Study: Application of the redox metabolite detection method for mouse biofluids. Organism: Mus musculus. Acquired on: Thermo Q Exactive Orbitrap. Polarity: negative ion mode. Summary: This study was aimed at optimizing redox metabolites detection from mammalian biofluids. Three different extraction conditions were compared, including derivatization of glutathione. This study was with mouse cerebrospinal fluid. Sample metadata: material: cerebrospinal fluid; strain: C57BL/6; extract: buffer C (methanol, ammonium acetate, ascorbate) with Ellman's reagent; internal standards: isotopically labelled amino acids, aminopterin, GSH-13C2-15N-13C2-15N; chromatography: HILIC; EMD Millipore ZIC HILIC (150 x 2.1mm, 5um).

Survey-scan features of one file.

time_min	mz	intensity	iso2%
0.61	94.981	2.4e6	-
0.98	135.971	1.1e6	-
1.26	94.981	2.5e6	-
1.51	94.981	2.6e6	-
1.69	94.981	2.5e6	-
1.81	94.981	2.8e6	-
1.86	265.148	2.0e6	6
1.86	298.943	3.9e6	4
1.86	283.264	1.7e6	3
1.89	333.014	9.5e6	7
1.89	242.013	5.5e6	5
1.89	847.006	3.9e6	23
1.91	422.996	5.2e7	8
1.91	379.007	4.8e7	8
1.91	226.018	1.1e7	5
1.91	350.975	8.0e6	9
1.91	306.985	3.9e6	9
1.91	153.997	1.2e7	5
1.91	832.988	3.6e6	23
1.91	347.035	1.6e6	5
1.91	374.245	1.4e6	-
1.94	364.991	2.5e7	8
1.94	408.981	2.4e7	8
1.94	318.998	6.2e6	17
1.94	212.002	5.0e6	4
1.94	227.997	2.3e6	4
1.94	291.003	1.2e6	8
1.99	547.963	2.9e6	40
2.01	94.981	2.8e6	-
2.14	171.139	3.6e6	-
2.19	143.108	1.2e6	-
2.43	279.992	1.6e6	5
2.44	155.986	1.7e7	34
2.44	192.013	6.2e6	-
2.44	515.981	5.6e6	8
2.44	236.002	3.6e6	4
2.44	503.981	3.2e6	8
2.44	199.976	3.0e6	33
2.44	125.988	2.4e6	31
2.44	381.001	1.9e6	11
2.44	206.004	1.9e6	5
2.44	560.993	1.6e6	10
2.44	277.029	1.5e6	4
2.44	161.036	1.5e6	-
2.44	115.076	1.1e6	-
2.59	290.990	1.2e6	9
2.61	182.987	4.2e6	5
2.63	605.971	1.3e6	13
2.64	381.981	1.6e7	8
2.71	91.022	1.2e6	-
2.74	147.020	1.3e6	-
2.81	170.001	3.6e6	32
2.89	147.020	1.3e6	-
2.91	447.975	1.4e6	-
2.91	397.947	1.4e6	14
2.94	366.970	1.2e6	-
3.01	94.981	3.1e6	-
3.06	178.992	4.2e7	4
3.06	148.994	2.3e7	5
3.06	222.982	1.2e7	-
3.06	446.971	8.3e6	-
3.06	120.999	8.2e6	5
3.11	193.008	8.1e6	-
3.11	290.979	1.9e6	12
3.14	381.970	1.0e7	-
3.16	122.991	1.4e6	-
3.19	107.991	1.4e6	-
3.19	147.020	1.3e6	-
3.24	126.968	4.0e6	-
3.24	150.986	1.9e6	8
3.24	124.994	1.3e6	-
3.26	458.909	1.3e7	16
3.26	110.991	4.6e6	-
3.28	365.975	1.9e7	9
3.28	410.960	1.2e7	8
3.29	274.984	5.5e6	8
3.29	319.969	3.7e6	8
3.29	167.989	1.3e6	-
3.31	107.991	4.2e6	-
3.39	170.009	6.1e6	-
3.39	94.981	3.1e6	-
3.41	426.937	1.6e8	12
3.41	338.958	4.0e6	14
3.43	292.964	7.7e6	1
3.44	124.994	4.6e6	-
3.46	185.964	5.3e6	-
3.46	142.963	2.1e6	-
3.48	154.963	3.3e7	-
3.48	122.991	1.4e7	-
3.48	126.968	1.3e7	-
3.48	136.004	1.9e6	-
3.50	289.954	2.7e6	-
3.51	184.961	8.2e7	-
3.51	186.957	7.8e6	-
3.56	228.951	1.8e7	-
3.56	822.914	2.2e6	-
3.61	110.991	2.2e7	-
3.61	156.959	3.1e6	-
3.61	382.948	1.8e6	-
3.61	230.947	1.7e6	-
